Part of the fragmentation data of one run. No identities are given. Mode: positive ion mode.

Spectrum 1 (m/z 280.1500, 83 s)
big peaks (above 30% of base peak): 99.0442	111.0442	150.0269	216.1389	220.1341	234.1500	248.1120	262.1081	262.1462	263.1044
mid-size peaks (10-30%): 110.0606	190.0877	206.1183

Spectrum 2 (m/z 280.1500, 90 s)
big peaks (above 30% of base peak): 83.0493	110.0599	111.0444	178.0865	194.1179	216.1391	220.0973	220.1334	234.1502	262.1080	262.1455	263.0990
mid-size peaks (10-30%): 84.0808	126.0550	192.1012	206.1186	218.1181	248.0917

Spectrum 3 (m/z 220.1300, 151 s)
big peaks (above 30% of base peak): 220.1336
small peaks (below 10%): 111.0442	128.0711	142.0867	148.0758	160.0760	160.1122	164.0708	170.0814	174.0904	174.1286	175.0868	176.1074	178.0862	202.0846	202.1226	202.1593

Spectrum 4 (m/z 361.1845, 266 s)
big peaks (above 30% of base peak): 361.1806
small peaks (below 10%): 81.0702	95.0494	97.0650	109.0649	119.0856	125.0597	129.0187	163.0757	173.0967	197.0967	227.1073	297.1483	301.1137	315.1257	315.1604	326.1317	329.1161	329.1503	343.1187	343.1625	344.1451

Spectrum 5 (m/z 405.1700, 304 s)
big peaks (above 30% of base peak): 405.1670
mid-size peaks (10-30%): 341.1398	359.1480	373.1353	387.1423	387.1929
small peaks (below 10%): 105.0700	109.0649	119.0860	121.0650	143.0856	159.0810	169.1012	185.0962	281.1180	285.1136	299.1281	313.1439	327.1255	345.1395	369.1719	373.1756

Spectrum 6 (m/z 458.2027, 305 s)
big peaks (above 30% of base peak): 99.0443	117.0547	285.1125	299.1277	303.1225	317.1386	327.1230	331.1183	345.1336	359.1496	363.1045	363.1464	373.1284	377.1178	377.1632	387.1432	391.1417	405.1556	409.1549	423.1236	423.1729	441.1844

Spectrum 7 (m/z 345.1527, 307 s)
big peaks (above 30% of base peak): 345.1501
small peaks (below 10%): 81.0700	83.0491	85.0285	95.0492	99.0441	107.0857	133.1011	135.0801	145.1011	147.0809	161.0959	173.0958	175.0749	177.0908	193.0861	217.0867	249.1116	285.1495	310.1341	327.2345	328.1445

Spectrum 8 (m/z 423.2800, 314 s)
big peaks (above 30% of base peak): 89.0599	135.0808	211.1124	215.1075	225.0926	229.1215	239.1082	241.1225	253.1227	257.1181	271.1352	281.1188	299.1306	313.1456	327.1258	341.1407	345.1348	359.1512	373.1292	387.1893	391.1443	405.1552

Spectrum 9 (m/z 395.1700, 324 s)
big peaks (above 30% of base peak): 157.1012	171.1173	173.0960	201.0912	211.1128	215.1075	227.1077	229.1230	243.1012	257.1172	271.1335	285.1491	299.1275	303.1239	313.1438	317.1400	331.1571	359.1499	363.1535	377.1621	378.1923	395.1732

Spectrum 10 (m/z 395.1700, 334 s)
big peaks (above 30% of base peak): 229.1225	253.1223	265.0817	271.1332	285.1125	285.1491	299.1280	313.1432	317.1394	331.1544	349.1662	359.1493	363.1517	377.1612	395.1732
mid-size peaks (10-30%): 187.1118	211.1121	215.1073	243.1007	257.1175	303.1242	345.1361

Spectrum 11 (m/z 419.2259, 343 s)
big peaks (above 30% of base peak): 419.2210
mid-size peaks (10-30%): 401.1573
small peaks (below 10%): 83.0490	95.0489	107.0859	109.0651	119.0853	121.0646	145.1008	157.1005	173.0958	189.0910	229.1213	239.1062	260.0591	281.1531	295.1315	299.1261	341.1428	355.1531	373.1649	387.1505

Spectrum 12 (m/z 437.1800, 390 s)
big peaks (above 30% of base peak): 341.1389	437.1861
mid-size peaks (10-30%): 107.0856	119.0859	123.0804	135.0807	145.1018	173.0972	257.1168	271.1334	281.1171	281.1540	299.1281	313.1446	327.1256	327.1535	341.1760	359.1489	373.1670	377.1618	387.1425	405.1559

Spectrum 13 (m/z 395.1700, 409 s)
big peaks (above 30% of base peak): 173.0966	211.1128	215.1073	229.1231	243.1020	243.1387	257.1178	257.1546	271.1334	285.1490	289.1438	299.1280	299.1647	303.1228	317.1394	331.1537	335.1497	345.1338	363.1466	377.1562	377.2008	395.1669

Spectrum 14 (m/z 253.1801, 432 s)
big peaks (above 30% of base peak): 253.1786
mid-size peaks (10-30%): 81.0702	91.0544	105.0700	107.0857	119.0858	123.0807	133.1014	147.0809	147.1173	151.0759	161.0603	161.0965	165.0914	175.1121	179.0708	193.0864	193.1228	207.1376	221.1183	221.1542	235.1329

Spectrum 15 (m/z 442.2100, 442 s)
big peaks (above 30% of base peak): 442.2158
mid-size peaks (10-30%): 287.1294	301.1447	315.1239	319.1559	329.1395	329.1765	333.1347	347.1510	347.1880	357.1723	361.1669	365.1615	375.1454	375.1832	379.1774	389.2008	393.1503	393.2029	407.1642	407.2108	425.1769

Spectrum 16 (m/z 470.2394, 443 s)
big peaks (above 30% of base peak): 88.0759	283.1330	297.1486	315.1225	315.1591	329.1388	329.1753	343.1545	357.1706	375.1430	375.1820	385.1646	389.2029	393.1465	393.1978	403.1807	407.1640	417.1937	421.1471	421.1961	435.2089	470.2361

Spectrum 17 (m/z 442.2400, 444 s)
big peaks (above 30% of base peak): 241.1236	269.1175	287.1282	301.1430	305.1386	315.1226	319.1546	329.1385	329.1753	333.1333	347.1494	357.1714	361.1652	365.1597	375.1436	375.1817	379.1751	393.1526	401.1517	407.1648	424.2853	425.1761

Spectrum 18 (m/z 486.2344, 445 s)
big peaks (above 30% of base peak): 89.0599	99.0442	133.0860	143.1069	189.0919	253.1249	285.1486	299.1278	313.1434	331.1544	341.1393	345.1705	359.1493	373.1649	377.1595	391.1758	401.1548	405.1993	419.1700	437.1859	451.1991	486.2285

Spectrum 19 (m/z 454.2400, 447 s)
big peaks (above 30% of base peak): 163.0759	175.1121	192.1385	193.1223	299.1277	313.1435	327.1599	341.1435	341.1736	345.1693	359.1481	359.1853	373.2064	387.1391	387.1851	391.1725	401.2027	405.1498	419.1602	419.2083	422.2553	437.1715

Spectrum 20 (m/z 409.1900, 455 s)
big peaks (above 30% of base peak): 83.0494	101.0600	119.0855	225.1283	229.1219	243.1393	253.1236	271.1333	281.1175	285.1490	299.1281	299.1644	313.1436	317.1388	331.1548	349.1650	359.1492	377.1589	391.1728	409.1895
mid-size peaks (10-30%): 121.1015	345.1705

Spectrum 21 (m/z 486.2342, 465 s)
big peaks (above 30% of base peak): 83.0494	95.0856	99.0441	109.0650	117.0547	123.0806	135.0805	215.1073	271.1328	313.1436	331.1535	341.1377	345.1701	359.1486	373.1643	377.1586	387.1395	391.1765	419.1689	437.1818	451.1971	486.2399

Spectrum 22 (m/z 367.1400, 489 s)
big peaks (above 30% of base peak): 81.0701	109.0649	119.0858	123.0808	133.1014	145.1014	159.1170	171.1168	173.0960	187.1121	201.1278	215.1073	229.1226	243.1389	257.1164	261.1489	271.1353	275.1280	289.1432	307.1549	335.1489	367.1367

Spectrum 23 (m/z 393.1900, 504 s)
big peaks (above 30% of base peak): 81.0701	119.0856	145.1015	161.0960	241.1223	255.1384	283.1340	315.1609	343.1571	361.1653	375.1776	393.1890
mid-size peaks (10-30%): 93.0700	95.0856	99.0444	121.1015	133.1016	173.0967	187.1124	213.1277	269.1534	333.1723

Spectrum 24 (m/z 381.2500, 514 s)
big peaks (above 30% of base peak): 81.0701	93.0700	95.0857	105.0699	107.0856	109.0648	119.0855	121.1013	131.0857	133.1012	145.1012	147.0806	157.1017	159.1169	177.1276	225.1280	229.1225	243.1383	271.1326	285.1487	303.1591	331.1537

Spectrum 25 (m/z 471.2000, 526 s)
big peaks (above 30% of base peak): 471.1958
mid-size peaks (10-30%): 81.0698	95.0859	105.0704	119.0860
small peaks (below 10%): 79.0544	83.0490	91.0539	93.0696	95.0489	99.0437	107.0851	109.0645	117.0542	121.1009	123.0799	133.1007	139.1116	147.0803	161.0956	171.1374	173.0957

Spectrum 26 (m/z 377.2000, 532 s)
big peaks (above 30% of base peak): 95.0856	119.0857	135.0806	209.1176	239.1439	258.2147	299.1643	327.1593	345.1706	377.1951
mid-size peaks (10-30%): 81.0701	93.0701	107.0857	123.0810	133.1011	173.0966	183.1168	225.1280	281.1542	285.1488	313.1796	359.1851

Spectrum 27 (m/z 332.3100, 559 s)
big peaks (above 30% of base peak): 112.1122
small peaks (below 10%): 98.9843	221.2017

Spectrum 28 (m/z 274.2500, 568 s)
big peaks (above 30% of base peak): 88.0759	274.2523
small peaks (below 10%): 85.1014	106.0864	256.2638

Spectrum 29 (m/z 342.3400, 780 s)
big peaks (above 30% of base peak): 118.0864	342.3378

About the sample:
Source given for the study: environmental samples
Instrument: Q Exactive
Material: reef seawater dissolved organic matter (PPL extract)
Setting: coral reef, Moorea
Extract: solid-phase extraction (PPL)
Data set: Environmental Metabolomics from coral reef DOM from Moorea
